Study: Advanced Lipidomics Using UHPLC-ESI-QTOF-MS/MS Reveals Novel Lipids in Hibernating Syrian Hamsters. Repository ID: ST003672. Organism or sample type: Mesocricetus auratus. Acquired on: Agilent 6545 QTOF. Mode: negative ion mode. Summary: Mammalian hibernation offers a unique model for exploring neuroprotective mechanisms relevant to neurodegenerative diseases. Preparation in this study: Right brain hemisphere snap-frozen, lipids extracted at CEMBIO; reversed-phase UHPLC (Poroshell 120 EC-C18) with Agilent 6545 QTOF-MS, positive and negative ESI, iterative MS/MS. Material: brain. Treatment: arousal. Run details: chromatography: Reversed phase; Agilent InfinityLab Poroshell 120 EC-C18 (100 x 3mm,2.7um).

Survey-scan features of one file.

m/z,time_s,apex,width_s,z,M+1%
832.651,695,2.2e4,4,1,52
459.325,695,1.1e4,47,-,-
851.592,695,7.3e3,3,-,-
914.653,695,7.0e3,4,1,55
886.623,695,5.8e3,4,1,57
744.554,696,6.9e4,4,1,44
835.626,696,2.5e4,4,1,48
826.557,696,1.4e4,4,1,50
798.646,696,3.0e4,4,1,49
834.623,696,1.2e4,3,-,-
858.664,696,1.0e4,4,1,50
890.640,697,1.9e5,3,1,47
861.641,697,9.5e3,3,-,-
806.650,697,6.1e3,4,1,49
223.027,698,1.2e5,3,-,-
239.059,698,7.7e4,3,1,17
770.570,698,4.9e4,4,1,44
626.572,698,4.5e4,4,1,40
313.077,698,4.0e4,3,1,29
165.040,698,2.5e4,3,1,15
866.671,698,2.4e4,4,1,51
224.028,698,1.9e4,3,-,-
776.559,698,1.4e4,4,1,55
225.025,698,1.2e4,3,1,15
852.574,698,1.2e4,4,1,51
297.046,698,1.2e4,3,1,26
149.009,698,1.1e4,3,-,-
869.648,698,9.5e3,4,-,-
842.623,698,9.0e3,4,1,61
1264.298,698,7.4e3,3,1,123
629.546,698,6.4e3,4,1,42
784.630,698,4.7e4,4,1,44
820.607,699,1.5e4,4,1,47
810.646,699,1.2e5,3,1,43
873.641,699,3.6e4,3,1,44
870.665,699,2.7e4,4,1,47
848.625,699,2.1e4,4,1,35
952.670,699,9.2e3,3,1,50
924.639,699,7.3e3,3,1,54
801.608,700,1.4e4,4,1,52
740.559,700,1.1e4,5,1,42
283.264,700,2.5e5,52,1,16
908.650,701,7.1e4,3,1,48
623.572,702,2.9e4,4,1,40
792.611,702,1.3e4,3,1,44
112.985,702,1.1e4,36,-,-
824.661,702,8.5e3,4,1,48
756.634,702,7.6e3,4,1,45
614.528,702,6.0e3,3,1,45
638.572,703,5.4e4,3,1,38
816.656,703,3.5e4,3,1,48
819.634,703,1.5e4,3,1,52
641.546,703,1.3e4,3,1,46
141.016,703,3.0e4,18,-,-
842.670,703,9.8e3,3,1,57
470.278,703,7.6e3,15,1,32
920.648,703,6.3e3,3,1,57
892.655,704,7.8e4,3,1,50
683.525,704,2.9e4,3,1,45
804.591,704,2.8e4,5,1,45
886.593,704,6.2e3,6,1,57
387.025,704,5.9e3,16,-,-
836.658,704,5.9e3,3,1,56
817.603,705,1.1e4,3,-,-
796.585,705,6.3e3,4,1,48
752.559,705,7.8e3,3,-,-
118.923,706,1.1e4,16,-,-
778.576,706,2.0e5,3,1,45
860.578,706,4.3e4,3,1,47
942.581,706,1.7e4,3,1,55
843.617,706,1.2e4,4,1,54
854.671,706,1.1e4,3,1,53
1024.583,706,7.0e3,3,1,62
529.463,707,2.5e6,4,1,36
709.541,707,5.6e4,3,1,47
664.587,708,8.2e3,4,1,47
1339.317,708,8.9e3,2,1,106
1338.316,708,6.2e3,2,-,-
223.027,709,1.1e5,3,1,17
239.059,709,6.9e4,3,1,20
313.077,709,3.8e4,3,1,26
786.645,709,2.4e4,2,1,48
165.040,709,2.2e4,3,1,15
892.565,709,1.1e4,2,1,51
297.046,709,1.0e4,3,1,30
149.009,709,9.9e3,3,-,-
822.621,709,8.1e3,2,1,46
311.295,709,7.2e3,47,-,-
846.664,709,6.9e3,3,1,48
690.602,709,5.9e3,3,1,55
728.559,709,2.1e5,3,1,37
727.551,709,8.2e4,3,-,-
810.562,709,2.9e4,3,1,47
812.660,709,1.1e4,3,1,53
849.641,709,8.2e3,2,1,55
918.581,710,1.4e4,6,-,-
659.524,710,1.6e4,3,1,44
1528.211,710,7.9e3,3,1,104
824.663,711,1.6e6,3,1,52
798.648,711,8.2e5,3,1,48
754.576,711,3.7e5,4,1,45
884.684,711,3.7e5,3,1,54
887.659,711,2.4e5,4,1,50
861.643,711,2.0e5,4,1,58
858.668,711,2.0e5,3,1,47
1580.245,711,5.8e4,2,1,108
1554.229,711,5.0e4,2,1,106
912.638,711,2.1e4,4,1,52
627.519,711,1.9e4,3,1,39
1624.315,711,1.4e4,2,1,102
956.613,711,1.3e4,4,1,60
1108.932,711,6.8e3,3,1,66
930.596,711,6.3e3,3,1,60
924.690,711,5.7e3,4,-,-
860.640,711,1.4e5,4,-,-
966.686,711,6.7e4,4,1,52
834.623,711,6.5e4,4,1,48
938.654,711,4.4e4,4,1,51
940.669,711,4.0e4,4,1,45
906.664,711,2.6e4,4,1,56
984.644,711,1.5e4,4,1,78
880.649,711,1.2e4,4,1,57
1650.330,711,1.2e4,2,1,110
958.625,711,1.0e4,3,1,52
685.541,712,1.1e5,3,1,42
836.578,712,4.4e4,5,1,47
1022.672,712,6.4e3,5,1,57
1048.688,712,1.3e4,5,1,56
988.667,712,7.2e3,5,1,52
653.536,713,1.5e5,3,1,39
467.302,713,8.8e4,38,1,31
409.276,713,3.2e4,147,1,31
407.281,713,1.6e4,43,1,33
277.183,713,7.7e3,393,-,-
1070.670,713,7.0e3,5,1,57
919.584,713,7.0e3,6,1,35
527.482,713,1.3e4,3,1,45
481.322,713,1.3e4,27,-,-
507.353,713,1.0e4,25,-,-
291.199,713,6.3e3,392,-,-
211.061,713,6.0e3,39,-,-
305.214,713,6.0e3,393,1,17
703.553,714,1.0e6,3,1,43
479.322,714,1.2e5,24,-,-
579.393,714,5.7e4,18,-,-
679.507,714,2.8e4,3,1,44
437.435,714,2.0e4,5,1,29
521.367,714,1.7e4,27,1,40
581.393,714,1.2e4,22,1,32
652.589,714,6.9e5,3,1,44
655.563,714,9.0e4,3,1,39
628.543,714,3.4e4,3,1,43
592.566,714,2.1e4,3,1,39
285.221,714,6.1e3,3,-,-
223.027,715,1.1e5,3,-,-
679.551,715,7.7e4,4,1,42
239.059,715,6.2e4,3,1,20
780.591,715,5.7e4,3,1,48
313.077,715,3.1e4,3,1,28
165.040,715,2.0e4,3,1,15
224.028,715,1.7e4,3,-,-
681.574,715,1.2e4,5,-,-
862.594,715,1.2e4,3,1,51
225.025,715,1.1e4,3,-,-
297.046,715,1.0e4,3,1,27
149.009,715,8.5e3,3,-,-
678.604,715,9.0e4,4,1,52
950.691,715,5.3e4,3,1,56
480.324,715,3.5e4,27,-,-
580.395,715,2.3e4,19,-,-
868.690,716,5.5e5,3,1,57
871.682,716,1.4e5,3,-,-
808.667,716,1.2e5,3,1,47
844.644,716,9.2e4,3,1,60
842.672,716,3.6e4,3,1,52
922.659,716,2.1e4,3,1,54
953.694,716,2.0e4,3,-,-
1032.693,716,1.5e4,3,1,63
782.650,716,8.7e3,3,1,48
1035.696,716,8.5e3,3,-,-
818.627,716,6.5e3,3,1,58
968.650,716,5.8e3,3,1,72
527.446,717,4.6e4,3,1,32
800.663,718,7.4e5,3,1,48
704.620,718,2.2e5,2,1,48
826.678,718,2.2e5,2,1,52
860.684,718,2.1e5,3,1,49
863.658,718,1.8e5,3,1,49
836.638,718,1.1e5,3,1,46
942.686,718,5.9e4,3,1,52
886.698,718,5.6e4,3,1,50
889.673,718,4.2e4,3,1,52
862.655,718,3.5e4,3,-,-
914.654,718,2.8e4,3,1,46
707.594,718,2.2e4,3,1,44
882.664,718,1.8e4,3,1,47
968.700,718,1.7e4,3,1,55
1024.688,718,1.5e4,3,1,53
960.643,718,1.0e4,3,1,57
940.669,718,9.0e3,3,-,-
772.585,718,8.8e3,4,1,45
964.667,718,7.9e3,3,1,50
932.612,718,7.9e3,3,1,59
1046.670,718,7.9e3,3,1,57
758.591,718,7.8e3,3,1,48
908.682,718,6.0e3,3,1,65
644.597,718,5.8e3,3,1,38
838.676,719,8.5e4,3,1,47
874.656,719,2.6e4,3,-,-
803.626,719,1.9e4,3,1,48
898.697,719,1.6e4,3,1,60
798.600,719,1.2e4,4,1,47
812.663,719,4.6e5,3,1,52
875.658,719,1.1e5,3,1,46
872.685,719,1.1e5,3,-,-
848.640,719,8.0e4,3,1,46
223.027,719,7.7e4,3,1,18
239.058,719,4.5e4,3,1,18
954.686,719,3.6e4,3,1,54
313.077,719,2.4e4,3,1,26
901.673,719,1.8e4,3,1,53
926.654,719,1.7e4,3,1,49
829.640,719,1.5e4,3,1,49
894.665,719,1.4e4,3,1,51
165.040,719,1.3e4,3,1,17
1036.689,719,1.0e4,3,1,55
768.590,719,8.6e3,4,1,49
900.674,719,8.4e3,5,-,-
976.667,719,6.0e3,3,1,53
149.009,719,5.9e3,3,-,-
972.644,719,5.7e3,3,1,67
1058.670,720,6.8e3,3,1,55
806.605,720,1.5e4,4,1,51
873.684,721,5.4e4,4,1,48
870.704,721,1.4e5,2,1,49
846.659,721,3.5e4,3,1,84
810.682,721,2.7e4,2,1,50
654.603,721,2.2e4,3,1,45
680.619,721,1.3e4,3,1,46
952.706,721,1.2e4,3,1,58
421.296,721,1.2e4,208,-,-
924.675,721,8.8e3,3,1,61
844.687,722,3.4e4,3,1,46
820.642,722,9.5e3,3,1,49
784.666,722,7.4e3,3,1,50
981.019,722,1.2e5,839,-,-
473.399,722,5.4e4,15,1,35
711.556,722,3.5e4,3,1,49
882.702,723,1.8e4,2,1,44
724.644,723,8.5e3,3,1,43
845.635,723,6.4e3,2,-,-
698.629,723,6.3e3,4,1,53
692.619,723,5.7e4,3,1,42
666.603,723,3.0e4,3,1,43
856.687,723,1.4e4,3,1,49
695.594,723,1.2e4,3,1,47
669.578,723,8.1e3,3,1,55
668.575,723,6.4e3,3,-,-
859.663,723,5.8e3,3,-,-
980.018,724,5.9e5,879,-,-
367.357,724,1.4e4,28,1,29
689.527,724,6.6e3,3,1,53
713.572,724,8.7e4,3,1,46
706.634,724,1.5e4,4,1,47
651.603,725,1.5e4,3,1,44
874.700,725,4.3e4,3,1,45
850.654,725,4.2e4,2,1,48
956.702,725,1.4e4,3,1,54
814.678,726,1.5e5,3,1,50
877.673,726,3.5e4,3,1,47
451.451,726,3.0e4,4,1,31
852.691,726,2.9e4,3,1,48
731.582,726,1.5e4,3,1,48
986.757,726,1.1e4,2,1,60
718.633,726,9.6e3,2,1,47
928.669,726,7.5e3,3,1,46
756.591,726,9.2e4,4,1,46
838.594,726,2.0e4,4,1,45
1012.772,726,8.6e3,2,1,65
920.596,726,7.9e3,4,1,55
915.688,726,6.6e3,3,1,57
912.713,726,5.7e3,3,1,59
826.679,727,6.7e5,3,1,53
889.674,727,1.7e5,3,1,51
862.655,727,1.5e5,3,1,48
886.699,727,1.5e5,3,1,51
782.606,727,5.8e4,4,1,48
968.701,727,5.5e4,3,1,50
687.556,727,3.0e4,3,1,46
940.669,727,2.9e4,3,1,55
908.680,727,2.1e4,3,1,50
1050.704,727,1.5e4,3,1,62
864.610,727,1.3e4,4,1,54
990.682,727,1.0e4,3,1,55
1072.686,727,1.0e4,3,1,67
986.660,727,9.9e3,3,1,67
381.372,727,9.2e3,32,1,27
958.627,727,7.6e3,3,1,74
946.614,727,7.4e3,5,1,54
775.612,727,3.2e4,106,1,56
637.540,727,7.0e3,4,1,50
808.621,728,1.2e4,3,1,57
663.556,729,4.9e4,3,1,42
655.551,729,2.9e4,3,1,43
681.567,730,8.1e4,3,-,-
657.522,730,9.5e3,3,1,38
708.587,730,9.9e3,3,-,-
870.704,731,6.4e4,3,1,49
810.682,731,1.5e4,3,1,46
846.658,731,1.4e4,3,1,52
873.679,731,1.1e4,3,1,55
952.705,731,6.5e3,3,1,61
706.637,731,1.3e6,3,1,45
709.611,731,2.0e5,3,1,42
682.590,731,1.1e5,2,1,53
760.607,731,5.7e4,3,1,46
646.613,731,3.4e4,3,1,39
982.020,731,1.7e4,789,-,-
730.645,731,6.0e3,3,1,53
680.619,732,7.8e4,3,1,43
806.596,732,8.8e3,4,1,66
656.573,732,7.2e3,2,1,44
689.571,732,8.2e3,6,1,51
828.694,733,2.4e5,3,1,46
864.669,733,6.1e4,3,1,46
888.714,733,5.9e4,3,1,50
891.689,733,4.2e4,3,1,50
970.716,733,1.8e4,3,1,64
910.695,733,7.3e3,3,1,50
1052.719,733,7.3e3,3,1,64
942.684,733,6.8e3,3,1,57
831.656,734,1.4e4,3,1,48
857.671,734,5.8e3,3,1,54
840.692,734,1.9e4,3,1,56
395.388,734,1.0e4,29,1,39
872.719,737,3.0e4,3,1,62
848.674,737,1.0e4,3,1,54
875.694,737,8.3e3,3,1,62
964.773,737,7.8e3,3,1,64
812.697,737,6.6e3,3,1,57
465.466,737,2.1e4,4,1,30
708.650,738,6.7e4,3,1,44
711.625,738,1.1e4,3,1,50
684.606,738,6.2e3,3,-,-
715.587,738,2.3e4,4,1,48
682.634,738,1.2e4,4,1,48
720.650,740,2.9e4,3,1,47
726.660,740,1.1e4,3,1,44
723.624,740,7.4e3,3,1,46
694.635,740,3.2e4,3,1,45
697.609,740,8.2e3,3,1,49
784.621,742,1.1e4,4,1,47
854.708,742,6.2e3,3,1,59
810.637,742,5.8e3,5,1,56
691.587,744,5.7e4,3,1,40
665.571,744,7.9e3,4,1,44
667.544,744,6.5e3,4,1,45
709.598,746,1.8e4,3,1,49
683.582,746,1.5e4,3,1,47
735.613,746,5.9e3,4,1,53
717.587,747,1.1e4,102,1,55
992.804,748,5.8e3,3,1,55
479.482,749,2.0e4,4,1,33
708.651,749,4.6e4,3,1,43
711.624,749,1.1e4,3,1,44
684.604,749,5.8e3,3,1,42
778.589,753,1.0e4,87,1,59
710.666,757,9.3e3,4,1,53
754.692,758,7.7e3,5,1,53
493.497,761,1.0e4,4,1,35
719.618,762,1.0e4,4,1,45
693.602,762,6.1e3,5,1,60
507.513,773,7.9e3,5,1,38
738.697,777,7.3e3,5,1,50
782.723,778,9.0e3,5,1,47
996.009,799,7.1e3,351,-,-
766.728,799,6.0e3,6,1,53
777.614,813,8.7e3,108,-,-
311.167,856,1.5e4,358,-,-
325.183,873,1.8e4,362,-,-
339.198,916,1.3e4,359,-,-
236.077,1059,5.9e3,369,-,-
101.933,1076,6.8e3,358,-,-
100.933,1076,5.9e4,353,-,-
347.010,1076,9.0e3,339,-,-
141.016,1077,7.7e4,353,-,-
387.025,1077,2.0e4,346,-,-
469.027,1077,1.7e4,336,1,13
593.019,1077,1.6e4,310,1,15
511.016,1077,1.6e4,328,-,-
305.022,1077,1.3e4,351,-,-
799.012,1077,9.8e3,296,1,22
675.022,1077,9.7e3,288,1,23
841.001,1077,6.7e3,48,1,21
127.055,1080,2.1e4,4,1,3
118.924,1081,8.6e4,6,-,-
119.924,1081,1.0e4,6,-,-
152.992,1082,1.3e4,3,-,-
151.995,1082,7.2e3,3,-,-
102.976,1083,2.2e4,5,-,-
